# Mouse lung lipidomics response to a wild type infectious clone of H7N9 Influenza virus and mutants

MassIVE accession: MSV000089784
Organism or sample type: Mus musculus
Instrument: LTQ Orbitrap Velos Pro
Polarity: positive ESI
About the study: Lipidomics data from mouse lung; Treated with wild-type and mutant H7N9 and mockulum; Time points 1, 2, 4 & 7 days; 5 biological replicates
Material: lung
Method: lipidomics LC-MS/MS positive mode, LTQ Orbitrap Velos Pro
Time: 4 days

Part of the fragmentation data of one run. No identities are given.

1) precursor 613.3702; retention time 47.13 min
388.1185	7
389.1206	6
443.1766	6
444.1802	31
445.1836	41
499.2404	6
500.2429	49
501.2463	100
557.3083	3

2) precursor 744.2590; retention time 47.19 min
183.9527	7
281.0049	7
296.9846	6
340.9451	4
355.0052	24
371.0317	23
429.0540	100
445.0969	41
519.1800	6
650.9636	8
667.0898	41
681.1719	30
684.5861	7
726.4932	3

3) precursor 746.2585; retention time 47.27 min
355.0111	15
357.0510	20
371.0491	14
373.1586	15
429.0667	41
430.1168	38
431.0654	100
445.1008	23
446.1483	18
447.0644	39
575.5482	94
653.1511	17
669.1747	53
683.2345	49

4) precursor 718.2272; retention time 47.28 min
355.1249	14
357.0126	13
371.2013	14
373.0327	18
429.0442	32
430.0714	26
431.0400	68
445.0673	17
446.1267	17
447.1174	41
653.1581	12
668.4814	22
669.1790	100
683.2897	67

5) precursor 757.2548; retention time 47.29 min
184.0731	100
185.0766	25
186.0768	16
200.0322	3
254.7614	3
285.1695	3
322.2949	3
404.1089	4
449.4671	3
641.5588	3
701.5483	3

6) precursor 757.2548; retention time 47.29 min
183.9961	100
185.0790	29
186.0914	14
585.5113	4
612.5573	4
616.5392	5
694.5850	4
696.8258	5
697.5814	26
698.5710	23
711.5801	4
712.5908	4
738.7561	10
739.5486	25

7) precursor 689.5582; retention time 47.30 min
184.0454	100
548.5146	11
671.6231	11

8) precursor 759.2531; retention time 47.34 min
184.0773	100
185.0311	10
281.1381	20
282.1158	11
355.2216	9
356.0415	6
430.1115	14
503.1871	21
504.1751	26
587.6171	7
699.6567	6
701.0415	7
740.8766	21
741.7191	22

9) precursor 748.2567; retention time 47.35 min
184.0390	36
357.0036	28
373.1327	22
429.1490	21
431.0558	100
432.1297	60
433.0888	62
447.1436	49
448.1874	21
449.0654	44
576.5337	26
577.5182	23
671.1710	95
685.1084	96

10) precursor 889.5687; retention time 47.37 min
342.3372	3
343.2725	3
627.5521	20
628.6105	28
629.5234	100
831.7043	7
871.6000	6

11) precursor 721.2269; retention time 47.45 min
184.0049	100
184.9984	18
186.0489	4
672.1942	4
686.3643	3
702.6179	19
703.5983	7
721.2208	89

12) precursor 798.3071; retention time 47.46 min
100.1121	30
124.9983	4
184.0730	100
195.0024	11
324.7160	3
384.6726	3
398.7541	4
447.1370	3
462.8052	3
709.6858	3

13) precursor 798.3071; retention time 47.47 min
184.0465	5
577.5958	7
578.5728	39
579.5348	46
580.5619	100
581.5189	26
603.6174	41
613.5144	14
625.5193	8
626.5905	16
627.6194	8
753.6238	4
779.6869	7
780.6877	8

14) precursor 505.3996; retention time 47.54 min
235.2377	7
281.0587	23
282.1917	11
283.0721	36
417.1533	19
431.3945	6
445.4279	15
447.4153	7
459.4681	8
460.3557	66
461.3338	7
487.4759	100
488.4605	24
489.1649	15

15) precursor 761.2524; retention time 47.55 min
184.0066	100
185.0472	3
281.1076	5
506.1254	9
576.6918	16
588.5281	6
589.4835	9
619.6705	8
620.5763	22
702.1776	4
725.6326	5
742.6553	3
743.6826	12
746.3208	5

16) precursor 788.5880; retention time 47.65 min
183.9842	16
575.5012	3
603.5645	100
616.6002	4
647.5291	15
730.5453	20
770.5350	10

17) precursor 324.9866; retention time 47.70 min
139.1264	11
178.8226	13
203.1471	8
209.1247	11
241.2955	9
249.1827	12
265.1643	27
267.0510	12
268.3123	10
281.2223	11
283.1071	14
289.2464	12
306.3161	31
307.2221	100

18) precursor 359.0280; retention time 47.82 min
247.2513	8
255.2357	8
256.2359	9
261.1255	9
270.8914	19
295.1946	8
296.2243	25
299.2786	23
313.2504	29
314.2441	93
316.9341	23
324.2927	13
341.1449	100
342.2342	20

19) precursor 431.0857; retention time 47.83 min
341.0458	25
342.0305	45
342.9584	100

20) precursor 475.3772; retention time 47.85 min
85.0853	37
99.0957	43
113.0886	30
141.0796	78
155.0615	61
169.0827	44
289.0700	100
303.1692	90
307.1561	66
317.0662	72
321.2493	46
335.2149	53
419.2758	31
457.3718	31

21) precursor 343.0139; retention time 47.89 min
240.2013	6
243.0980	6
255.0860	4
266.9895	4
268.2587	4
284.8221	4
297.1522	9
298.2053	7
299.0330	4
324.8984	14
325.9409	32
327.0209	100
327.9602	24
328.9978	6

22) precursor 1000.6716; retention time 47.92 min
353.2437	57
400.2531	44
471.3590	53
580.4053	60
589.5191	42
599.3230	40
740.5624	66
801.6605	49
841.7247	30
879.5818	37
880.7374	35
894.7170	38
968.7036	61
982.3745	100

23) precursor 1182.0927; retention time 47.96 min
573.0925	15
601.1555	45
673.1826	16
701.0809	44
1163.8751	9
1165.0551	100
1165.9138	4

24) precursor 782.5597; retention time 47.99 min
184.0330	100
185.0041	23
186.0174	10
346.1936	3
422.2516	11
564.3547	7
565.6339	7
641.5521	3
764.5913	4

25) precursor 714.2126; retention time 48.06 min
267.0082	4
355.0598	49
356.0676	4
371.0936	100
373.1394	3
531.6277	5
573.6304	4
654.5677	4
655.5691	38
695.6710	4
696.4287	7

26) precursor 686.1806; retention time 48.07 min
149.0448	7
184.0733	8
221.0844	7
223.0636	18
225.0430	11
281.0508	17
285.0097	25
299.0614	16
341.0183	9
343.0160	8
355.0699	100
357.0672	10
359.0278	17
361.0260	11

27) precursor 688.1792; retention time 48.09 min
355.0668	39
356.0564	24
357.0503	43
371.0741	76
372.0887	45
373.0894	100
374.2103	3
375.1574	3
431.1188	4
547.5053	77
669.8692	5
670.5980	5
671.3702	7

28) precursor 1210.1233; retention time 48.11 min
545.7517	20
692.5525	21
727.5614	22
905.8088	35
929.9309	60
931.8113	23
1004.8468	40
1007.6804	25
1074.9792	23
1110.1490	30
1148.4750	40
1161.9872	23
1178.9187	36
1191.8423	100

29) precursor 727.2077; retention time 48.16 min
184.0105	19
543.4909	11
544.4890	14
591.6862	4
629.6816	10
664.3041	6
666.7008	8
667.4730	100
668.5355	62
669.6263	5
681.5352	12
682.4685	39
708.6917	10
709.5818	16

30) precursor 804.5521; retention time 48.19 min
183.9967	100
605.6384	3
619.6211	9
744.4791	12
745.4908	12
786.6166	7

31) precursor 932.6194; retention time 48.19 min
286.9900	100
287.9933	18
305.0000	5

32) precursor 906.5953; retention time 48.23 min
281.1009	16
286.8710	31
341.0029	32
354.9848	47
429.1109	100
601.5762	47
776.2775	19
819.5715	20
845.6453	14
846.5490	29
848.6340	55
874.5385	26
888.6344	68
889.6075	43

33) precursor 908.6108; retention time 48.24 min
257.9989	10
282.9868	4
429.0733	3
431.1057	4
603.5510	100
604.2952	5
627.7195	3
648.5522	5
649.6521	14
651.5371	25
807.6547	8
850.5260	3
890.7544	4

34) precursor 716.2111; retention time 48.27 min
184.1192	42
355.0779	66
356.0426	24
357.0481	56
371.1577	72
372.1775	25
373.1906	100
429.1582	38
445.2020	15
575.4863	13
667.0472	39
681.0265	16
697.9084	19
698.7775	12

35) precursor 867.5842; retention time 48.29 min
578.5323	8
583.3367	8
604.6161	46
607.6365	24
609.5162	13
623.7242	18
682.5891	100
687.1973	9
766.5293	11
804.3506	13
808.7834	17
822.6936	9
849.6328	38
850.6979	19

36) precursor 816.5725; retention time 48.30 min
183.9474	22
184.9773	3
629.6091	7
630.5641	6
631.5897	100
647.5852	5
718.5880	4
756.6039	3
757.5688	6
758.5841	4
798.7209	21
799.6669	4

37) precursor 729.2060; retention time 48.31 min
183.9820	100
184.9696	18
588.7839	8
631.6823	6
665.5609	4
669.5985	25
670.5796	7
683.5525	7
684.5881	5
694.4973	3
710.9131	4
711.7004	11

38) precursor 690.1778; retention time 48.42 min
184.0171	100
355.0490	18
356.0576	14
357.0835	43
358.0631	21
359.0621	18
371.0664	16
372.0218	25
373.0842	70
374.1897	34
375.1536	39
549.5895	15
671.6033	15
673.2875	15

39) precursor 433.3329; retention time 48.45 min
98.9842	100
149.0232	39
208.9527	13
210.9499	16
345.0130	3
363.0233	5

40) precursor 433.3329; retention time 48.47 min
85.1218	30
99.0840	16
127.0955	53
141.1094	71
148.9712	17
275.0566	94
289.1243	100
293.1632	24
307.1756	24
320.9218	47
322.9419	30
345.0338	8
415.3857	13
416.4274	6

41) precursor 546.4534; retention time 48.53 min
163.2094	4
361.3029	4
441.3283	5
445.9142	5
447.3486	100
465.3881	8
483.4022	24
486.5811	11
488.4328	4
500.5916	4
501.3883	20
511.5832	11
528.4409	79
529.4041	56

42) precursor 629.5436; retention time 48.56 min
203.2502	3
204.1421	4
269.3025	5
270.2308	5
271.1986	5
341.3483	51
342.3385	100
343.3442	68
611.5911	4

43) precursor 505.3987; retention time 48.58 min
281.0328	32
283.0533	11
289.1965	9
375.3482	11
424.3730	19
429.7700	11
431.8495	10
445.4775	11
447.2255	44
460.3962	100
469.5554	11
487.5151	91
488.4175	15
489.2658	21

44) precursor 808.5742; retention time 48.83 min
184.0014	100
184.9954	23
186.0067	6
623.5482	10

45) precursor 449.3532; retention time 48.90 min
85.0933	25
99.0946	25
100.0739	12
141.0782	77
142.0831	58
143.1274	13
289.2332	32
290.1227	79
291.1302	100
308.3068	22
309.1990	36
404.3425	10
431.3568	41
433.1878	12

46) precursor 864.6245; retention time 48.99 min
184.1706	29
580.3866	17
603.7021	17
679.5696	100
681.4200	13
763.6334	28
777.6526	11
779.6951	84
804.7863	19
806.6957	31
819.7192	11
832.6597	24
846.7207	72
847.6898	20

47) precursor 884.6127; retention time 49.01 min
258.0458	54
580.0914	15
627.5725	100
699.5597	55
782.7107	7
783.6825	33
797.6655	51
802.6389	27
821.6840	7
824.5985	12
825.7366	7
852.6913	11
866.5153	26
867.5433	11

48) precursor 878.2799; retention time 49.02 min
104.1071	14
146.9817	10
184.0730	100
227.1952	7
285.0121	7
302.0853	6
305.9803	83
341.0119	7
342.2289	6
355.0706	28
609.4417	10
627.5051	9
695.5026	17
791.4442	14

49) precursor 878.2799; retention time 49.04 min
266.9081	9
280.9886	23
340.9757	13
355.0192	100
371.0534	28
429.0477	27
445.0819	30
503.0798	27
519.2572	9
577.1619	14
814.1392	6
815.1720	48
819.5208	16
860.6091	13

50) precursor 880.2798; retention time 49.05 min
280.9969	24
355.0511	96
356.1177	58
357.0745	59
371.0869	28
373.0716	27
431.1821	22
445.1559	25
447.1772	27
505.2080	30
578.4517	17
793.6163	49
817.0685	100
820.4257	20

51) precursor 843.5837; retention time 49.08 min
183.9712	23
305.9572	16
559.2490	13
583.5222	34
599.5276	31
603.4323	12
626.5822	14
657.7847	18
658.6851	100
783.5254	25
784.5031	21
789.6866	12
807.6006	31
825.6085	96

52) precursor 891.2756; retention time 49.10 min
606.3925	48
607.3044	48
627.6371	67
705.5532	31
706.7927	27
803.6907	35
804.6466	40
830.7371	29
831.6486	52
832.5879	65
833.6460	41
859.5360	44
872.6770	82
873.7397	100

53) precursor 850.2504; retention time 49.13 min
221.9062	6
280.9728	10
296.9969	5
341.0178	7
355.0244	45
371.0496	19
429.0383	15
445.1392	20
503.0627	18
519.1001	6
577.2023	13
593.2251	4
813.7931	4
815.1078	100

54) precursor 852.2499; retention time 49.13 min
281.0292	7
355.0605	28
356.0601	14
357.0458	21
371.0433	7
429.1814	7
430.0554	7
431.1481	8
445.1266	7
447.1239	8
505.1987	11
579.1852	6
815.8492	6
817.2369	100

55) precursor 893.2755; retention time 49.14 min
382.0542	53
577.5654	100
591.4589	54
608.3916	54
609.5077	60
629.8077	61
637.2624	73
794.3522	66
812.6295	68
829.8365	55
833.5955	78
861.6371	66
874.8684	93
875.8308	56

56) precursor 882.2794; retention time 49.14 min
343.1190	22
355.0788	57
356.1819	40
357.1695	85
358.0819	40
371.1615	24
373.0796	28
431.2489	28
447.1342	27
448.2013	23
505.2095	33
507.1790	23
818.1840	22
819.1893	100

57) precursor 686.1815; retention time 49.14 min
184.0730	93
223.0632	61
225.0426	25
264.2683	7
266.9982	5
281.0509	44
285.0095	28
297.0822	6
299.0615	57
341.0175	11
355.0695	100
359.0282	17
429.0879	15
626.4901	5

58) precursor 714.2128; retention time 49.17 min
100.1124	5
135.1165	5
146.9819	10
184.0731	100
185.0756	8
223.0636	14
281.0520	16
285.0098	10
299.0620	13
355.0700	52
359.0295	9
495.2541	5
570.5410	4
573.4855	33

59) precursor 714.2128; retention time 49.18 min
184.0939	8
267.0496	4
355.0403	100
355.8977	4
371.0639	87
373.0348	5
429.1213	12
445.1649	5
447.1016	5
531.5515	4
573.5407	75
655.5388	10
696.5432	5

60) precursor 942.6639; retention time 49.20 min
630.8701	13
651.4591	18
682.6138	15
699.6934	11
778.5631	11
802.6533	40
882.0598	10
882.9752	20
884.6008	12
897.6854	10
906.7953	34
910.7643	20
924.8547	100
925.8073	22

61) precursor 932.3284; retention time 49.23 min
286.9347	100
288.0058	16
627.6414	60
648.3379	20
668.4575	8
672.6902	10
845.6752	8
872.5719	14
873.5406	12
874.6351	46
888.8154	9
896.7264	18
913.7423	8
914.6129	59

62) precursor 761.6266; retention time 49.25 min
184.0269	100
185.0211	20
504.3382	4
576.6147	11
578.5619	10
620.6387	37
621.7172	5
701.5938	4
702.5619	11
717.5505	5
718.5979	22
726.6567	6
743.7650	26
744.6776	6

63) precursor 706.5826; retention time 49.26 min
184.0731	100
185.0768	20
186.0776	16

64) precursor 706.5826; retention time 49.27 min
183.9998	100
184.9893	34
186.0076	27
187.1117	4
688.6569	18

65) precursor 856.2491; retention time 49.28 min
184.0065	49
357.0447	5
358.0165	3
359.0433	3
507.0840	2
671.4017	4
755.6265	3
769.4763	8
796.5820	2
819.9023	2
821.1311	24
837.7274	3
838.6965	3
856.2468	100

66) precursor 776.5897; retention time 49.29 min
183.9786	54
392.3220	7
591.6376	18
593.6135	10
635.6406	30
650.6648	7
717.3110	23
718.5498	100
719.3351	5
731.5667	4
733.4572	6
740.8966	8
758.5938	52
759.5819	8

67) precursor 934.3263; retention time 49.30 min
286.9783	38
556.2836	32
628.6757	30
629.7134	73
674.5336	100
692.6975	43
739.8804	32
774.6465	31
847.9370	33
872.6079	32
875.0703	60
902.8173	32
916.0831	87
916.7909	78

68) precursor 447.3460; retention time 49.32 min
85.0572	16
99.0777	15
141.0486	69
148.9332	6
289.0554	100
307.1108	27
430.9970	11

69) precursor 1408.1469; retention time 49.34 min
703.6479	56
704.6534	100
705.6351	57
718.6818	4
886.7502	23
887.7172	75
888.6837	54

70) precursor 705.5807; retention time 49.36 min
184.0730	100
185.0767	26
186.0774	11

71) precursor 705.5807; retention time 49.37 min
184.0671	100
185.0328	34
186.0080	14
687.6357	16

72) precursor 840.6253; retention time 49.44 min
183.9785	23
653.5382	4
654.5944	4
655.5981	100
781.5422	7
782.6129	31
822.6721	11
840.6350	9

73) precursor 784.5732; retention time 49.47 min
183.9878	100
184.9651	26
185.9974	8
726.5867	4
765.6934	3
766.6635	8

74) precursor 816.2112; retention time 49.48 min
184.0127	100
416.4774	13
518.3125	15
629.5800	13
630.6764	38
631.6135	67
674.5118	44
675.5363	39
731.6206	16
755.8964	20
756.5791	26
757.6055	17
797.6653	72
798.7631	94

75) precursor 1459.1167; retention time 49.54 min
703.6182	53
756.6023	77
770.6532	9
939.6392	100
940.3348	4

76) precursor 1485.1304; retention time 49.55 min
703.6108	52
704.6561	5
717.5612	4
780.5487	3
781.6244	8
782.6216	81
796.5112	11
963.6125	3
964.8629	13
965.6542	100
966.5408	3

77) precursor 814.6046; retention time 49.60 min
184.0730	100
185.0768	7
207.0524	17
629.5452	12
673.5165	6

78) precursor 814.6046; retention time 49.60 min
184.0647	10
544.3504	4
627.6566	9
628.5762	11
629.5775	100
673.5367	60
755.5233	4
756.5894	70
796.6759	12

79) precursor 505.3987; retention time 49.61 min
184.0938	19
281.0150	21
282.0149	9
283.1044	16
373.0232	14
431.3090	10
442.2711	9
445.3307	8
446.4133	8
447.3265	10
460.3807	42
487.4256	100
488.4486	26
489.2133	24

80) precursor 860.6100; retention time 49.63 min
208.0572	14
257.9955	45
603.5620	82
653.6631	23
675.5874	100
759.5524	19
773.4978	44
778.5947	15
801.7195	20
824.4651	16
828.6445	20
842.0474	18
842.7095	58
843.6849	17

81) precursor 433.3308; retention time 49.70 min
85.0909	28
99.1029	14
127.0313	58
141.0481	58
148.9575	15
275.0589	90
289.0927	100
293.1254	18
307.1497	26
320.8382	38
322.8647	24
414.3999	22
415.3425	54
416.3297	16

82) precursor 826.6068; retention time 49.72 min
104.1070	17
146.9818	5
184.0730	100
206.0549	6
222.0134	4
305.9803	87
306.9813	34
541.4789	3
648.4711	5
649.4739	8

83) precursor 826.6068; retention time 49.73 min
183.9880	17
305.9000	68
306.9062	29
524.4688	8
627.6394	14
641.5643	20
708.6005	14
724.6006	16
766.6190	10
767.5304	17
768.6041	29
790.4877	9
808.5702	100
809.6433	23

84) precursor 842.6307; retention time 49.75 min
184.0872	21
572.4769	20
627.5890	21
655.6751	13
656.7070	10
657.6070	100
782.6421	19
783.5962	24
784.6154	60
792.4824	14
806.6768	7
810.5663	11
824.5485	58
825.6238	15

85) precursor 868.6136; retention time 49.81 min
257.9758	66
564.2508	41
570.4648	14
584.3113	21
611.5645	61
653.5508	22
683.6434	100
767.7357	31
781.5527	12
808.5657	13
809.6882	22
810.5782	23
823.6884	13
850.6594	35

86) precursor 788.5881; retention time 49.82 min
183.9613	11
603.5361	100
647.5223	49
729.5825	3
730.5662	8
770.6399	5

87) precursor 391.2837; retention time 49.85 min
113.0898	37
148.9733	100
166.9782	20
261.0635	19
279.1109	98
373.3821	11
374.4121	4

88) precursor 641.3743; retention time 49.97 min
194.9857	50
269.2689	7
355.3135	100
564.0762	4
578.4821	10
581.4509	7
582.4822	8
583.5709	11
584.5291	5
595.6416	5
596.5077	6
622.4792	7
623.5537	39
624.5482	11

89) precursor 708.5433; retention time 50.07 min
184.0733	100
185.0769	26
186.0776	12

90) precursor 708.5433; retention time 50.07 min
184.0187	100
185.0303	30
186.0439	14

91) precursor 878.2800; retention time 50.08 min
104.1066	6
108.9914	5
146.9819	9
166.9463	4
183.8594	4
184.0730	100
305.9801	33
355.0699	10
405.1604	5
445.5099	4
452.6996	5
695.5007	15
753.7010	4
786.6490	5
